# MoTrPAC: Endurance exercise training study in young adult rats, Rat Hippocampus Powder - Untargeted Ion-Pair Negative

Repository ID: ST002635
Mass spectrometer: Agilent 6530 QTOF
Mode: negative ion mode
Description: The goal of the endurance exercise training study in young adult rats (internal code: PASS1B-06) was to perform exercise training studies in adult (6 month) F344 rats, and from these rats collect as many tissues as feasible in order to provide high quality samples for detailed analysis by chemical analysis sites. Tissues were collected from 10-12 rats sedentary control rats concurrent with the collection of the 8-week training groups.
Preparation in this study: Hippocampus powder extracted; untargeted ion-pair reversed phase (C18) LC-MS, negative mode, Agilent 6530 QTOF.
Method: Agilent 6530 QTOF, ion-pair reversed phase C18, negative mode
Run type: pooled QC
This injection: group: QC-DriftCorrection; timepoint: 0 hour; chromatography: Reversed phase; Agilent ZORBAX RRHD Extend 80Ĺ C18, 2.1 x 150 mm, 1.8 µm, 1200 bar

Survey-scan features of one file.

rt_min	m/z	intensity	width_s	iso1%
0.12	534.915	1.2e3	15	-
0.20	610.914	1.0e3	8	-
0.27	474.962	1.0e3	9	-
0.28	596.953	1.0e3	13	-
0.33	141.017	2.1e3	10	-
0.33	310.203	1.8e3	6	-
0.33	714.943	9.8e2	10	-
0.35	59.015	2.4e3	16	-
0.38	416.980	9.9e2	22	-
0.43	622.971	9.8e2	12	-
0.45	532.924	1.4e3	5	-
0.45	634.882	1.1e3	19	-
0.48	558.964	1.1e3	30	-
0.48	518.951	9.7e2	29	-
0.50	574.951	1.2e3	50	-
0.50	656.954	1.0e3	9	-
0.53	616.928	1.2e3	12	-
0.62	540.971	1.5e3	24	-
0.62	456.996	1.2e3	11	-
0.62	618.918	1.1e3	10	-
0.63	966.001	1.1e3	30	-
0.67	616.919	1.4e3	17	-
0.67	638.973	1.2e3	22	-
0.67	534.920	1.0e3	22	-
0.67	562.991	1.0e3	11	-
0.67	572.944	9.7e2	42	-
0.73	474.968	1.3e3	17	-
0.73	610.908	1.0e3	37	-
0.75	622.976	9.7e2	25	-
0.77	592.940	1.2e3	44	-
0.78	416.978	9.9e2	27	-
0.78	658.947	9.7e2	6	-
0.80	158.939	1.1e3	28	-
0.80	534.914	1.1e3	16	-
0.90	456.993	1.1e3	13	-
1.00	644.988	4.1e3	5	-
1.00	906.969	3.7e3	4	-
1.00	760.950	3.1e3	7	-
1.00	791.011	3.0e3	4	-
1.00	924.951	2.7e3	6	-
1.02	676.938	4.3e3	7	-
1.02	1102.918	4.2e3	5	-
1.02	1182.920	3.6e3	5	-
1.02	813.017	3.3e3	5	-
1.02	1118.896	3.3e3	5	-
1.02	1000.909	3.2e3	8	-
1.02	1038.907	3.1e3	6	-
1.02	1176.878	3.0e3	5	-
1.02	992.991	3.0e3	6	-
1.02	918.905	3.0e3	5	-
1.02	551.035	2.6e3	5	-
1.02	562.986	2.6e3	6	-
1.02	496.958	2.6e3	7	-
1.02	945.945	2.6e3	5	-
1.02	1104.930	2.5e3	4	-
1.02	1136.884	2.2e3	5	-
1.02	1010.963	2.2e3	6	-
1.02	912.987	2.1e3	6	-
1.02	633.035	2.1e3	4	-
1.02	299.004	2.0e3	8	-
1.03	856.916	4.1e3	6	-
1.03	1198.895	4.0e3	5	-
1.03	954.894	3.8e3	5	-
1.03	469.030	3.7e3	6	-
1.03	1098.890	3.5e3	8	-
1.03	404.005	3.2e3	5	-
1.03	1035.902	2.3e3	5	-
1.03	602.956	2.3e3	8	-
1.03	1181.891	2.1e3	8	-
1.03	852.872	1.8e3	7	-
1.03	790.887	1.6e3	7	-
1.03	1190.938	1.5e3	7	-
1.05	870.890	3.9e3	5	-
1.05	651.010	1.6e3	9	-
1.12	1066.932	3.8e3	9	-
1.12	1155.433	3.8e3	5	-
1.12	1049.953	3.8e3	6	-
1.12	1074.430	3.6e3	5	-
1.12	911.036	3.6e3	4	-
1.12	323.015	3.5e3	4	-
1.12	1023.870	3.4e3	4	-
1.12	1097.951	3.4e3	4	-
1.12	1196.436	3.0e3	5	-
1.12	1139.445	2.8e3	5	-
1.12	1065.440	2.6e3	4	-
1.13	1129.907	4.3e3	6	-
1.13	1178.899	4.0e3	6	-
1.13	1189.444	3.1e3	4	-
1.13	1048.960	2.9e3	4	-
1.13	1165.434	2.2e3	5	-
1.13	815.926	1.9e3	6	-
1.15	799.026	2.2e3	6	-
1.22	242.080	2.5e3	3	-
1.22	316.117	2.1e3	5	-
1.23	853.267	3.5e3	3	-
1.23	286.978	3.2e3	3	-
1.23	325.125	2.7e3	3	-
1.23	278.982	2.3e3	5	-
1.23	528.106	2.2e3	4	-
1.23	811.220	1.0e3	4	-
1.25	410.128	3.5e3	4	-
1.25	792.245	3.4e3	4	-
1.25	271.004	3.4e3	6	-
1.25	459.140	2.9e3	5	-
1.25	679.134	2.3e3	3	-
1.25	794.108	2.2e3	4	-
1.25	537.007	1.7e3	5	-
1.25	634.131	1.6e3	4	-
1.26	596.163	1.9e3	4	-
1.28	464.077	1.7e3	4	-
1.30	339.063	4.4e3	6	-
1.30	726.218	3.5e3	4	-
1.30	601.201	3.1e3	6	-
1.30	364.092	2.4e3	5	-
1.30	470.132	2.0e3	5	-
1.30	664.305	1.7e3	5	-
1.30	1067.336	1.1e3	5	-
1.31	863.342	1.7e3	5	-
1.31	738.325	1.3e3	4	-
1.33	1041.492	4.1e3	5	66
1.33	1073.394	3.5e3	6	68
1.33	407.201	2.0e3	4	-
1.33	669.340	1.9e3	4	-
1.33	1193.614	1.6e3	4	-
1.33	670.267	1.3e3	4	-
1.33	1173.064	1.3e3	4	-
1.33	634.234	1.3e3	4	-
1.33	869.395	1.2e3	4	-
1.35	857.456	3.9e3	4	-
1.35	1079.449	3.2e3	5	35
1.35	1045.010	3.1e3	7	23
1.35	277.059	2.0e3	7	-
1.35	283.114	1.9e3	5	-
1.35	664.212	1.6e3	7	44
1.35	1057.421	1.5e3	5	-
1.35	472.179	1.4e3	5	-
1.35	116.929	1.0e3	4	-
1.36	466.124	3.2e3	9	-
1.36	452.138	3.1e3	3	-
1.36	610.317	1.2e3	4	-
1.36	539.196	1.1e3	4	-
1.38	837.404	3.0e3	3	-
1.38	590.267	1.1e3	6	-
1.40	313.128	4.3e3	4	-
1.40	899.353	4.1e3	3	-
1.40	716.289	4.0e3	4	-
1.40	448.092	3.5e3	4	-
1.40	627.265	2.0e3	3	-
1.40	710.231	1.7e3	4	-
1.40	432.088	1.6e3	4	-
1.40	484.148	1.2e3	4	-
1.40	669.203	1.1e3	7	-
1.41	720.182	3.5e3	4	-
1.41	454.146	2.9e3	4	-
1.41	684.189	2.2e3	4	-
1.41	1040.369	2.1e3	4	-
1.41	879.284	2.0e3	6	-
1.41	242.080	1.5e3	18	-
1.41	895.261	1.2e3	5	-
1.41	566.165	1.1e3	5	-
1.41	961.296	1.1e3	5	-
1.41	1036.281	1.0e3	4	-
1.43	694.138	3.7e3	5	-
1.43	867.254	3.6e3	5	-
1.43	1008.272	3.6e3	4	-
1.43	919.250	3.1e3	6	-
1.43	422.050	3.0e3	5	-
1.43	1060.268	2.8e3	6	35
1.43	553.119	2.7e3	4	-
1.43	889.237	2.6e3	4	37
1.43	835.158	2.5e3	6	-
1.43	909.302	2.4e3	4	-
1.43	1050.321	2.4e3	4	50
1.43	847.189	2.0e3	4	-
1.43	506.143	1.8e3	14	-
1.43	825.209	1.7e3	4	-
1.43	748.217	1.4e3	4	58
1.43	732.089	1.4e3	6	-
1.43	976.176	1.4e3	4	-
1.43	905.205	1.3e3	4	-
1.43	1004.180	1.3e3	4	-
1.43	575.101	1.2e3	4	-
1.43	611.144	1.2e3	7	-
1.43	293.063	1.1e3	6	-
1.43	1149.292	9.8e2	5	-
1.43	853.213	9.7e2	4	-
1.45	1018.223	3.1e3	6	-
1.45	899.187	2.9e3	5	34
1.45	758.167	2.8e3	7	-
1.45	617.148	2.3e3	6	-
1.45	915.157	2.1e3	5	-
1.45	774.136	1.9e3	5	-
1.45	857.139	1.9e3	5	-
1.45	988.208	1.9e3	5	-
1.45	873.108	1.4e3	5	-
1.45	1030.253	1.4e3	8	-
1.45	1072.297	1.3e3	5	-
1.45	1139.176	1.3e3	6	36
1.45	1014.131	1.3e3	6	-
1.45	633.120	1.0e3	6	-
